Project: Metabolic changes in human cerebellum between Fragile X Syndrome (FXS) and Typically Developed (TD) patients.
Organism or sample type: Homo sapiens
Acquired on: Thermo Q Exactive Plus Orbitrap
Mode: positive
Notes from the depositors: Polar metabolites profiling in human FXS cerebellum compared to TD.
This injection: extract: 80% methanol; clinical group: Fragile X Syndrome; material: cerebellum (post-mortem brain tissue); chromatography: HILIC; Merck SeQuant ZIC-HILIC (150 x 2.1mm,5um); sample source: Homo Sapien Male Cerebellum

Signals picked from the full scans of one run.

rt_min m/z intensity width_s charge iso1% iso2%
10.31 209.154 2.2e4 20 - - -
10.31 114.105 2.0e4 18 - - -
10.34 306.094 5.9e4 9 - - -
10.34 98.985 5.1e4 13 - - -
10.34 243.026 3.4e4 10 - - -
10.34 202.144 2.5e4 15 - - -
10.34 153.102 2.4e4 86 - - -
10.34 325.220 2.4e4 12 - - -
10.36 175.144 9.9e4 15 - - -
10.36 225.016 5.1e4 12 - - -
10.36 120.066 2.4e4 21 - - -
10.36 185.117 2.0e4 13 - - -
10.36 137.025 1.7e4 10 - - -
10.39 127.039 4.9e4 10 - - -
10.39 483.015 3.5e4 10 - - -
10.39 712.293 3.3e4 16 - - -
10.39 485.010 2.6e4 7 - - -
10.39 124.076 2.2e4 34 - - -
10.39 125.082 2.1e4 10 - - -
10.39 238.936 1.9e4 22 - - -
10.39 107.050 1.9e4 25 - - -
10.41 183.102 2.3e4 16 - - -
10.41 128.144 2.3e4 28 - - -
10.41 150.113 1.9e4 13 - - -
10.41 198.185 1.8e4 19 - - -
10.41 154.123 1.8e4 50 - - -
10.43 84.045 1.0e5 10 - - -
10.43 361.018 9.4e4 10 - - -
10.43 287.087 8.3e4 12 - - -
10.43 333.169 7.6e4 13 - - -
10.43 631.170 6.2e4 7 - - -
10.43 488.358 4.2e4 92 - - -
10.43 297.049 3.6e4 7 - - -
10.43 447.039 3.2e4 9 - - -
10.43 382.999 2.9e4 9 - - -
10.43 239.106 2.8e4 23 - - -
10.43 285.181 2.7e4 59 - - -
10.43 133.097 2.5e4 23 - - -
10.43 117.139 2.2e4 31 - - -
10.43 180.138 2.1e4 18 - - -
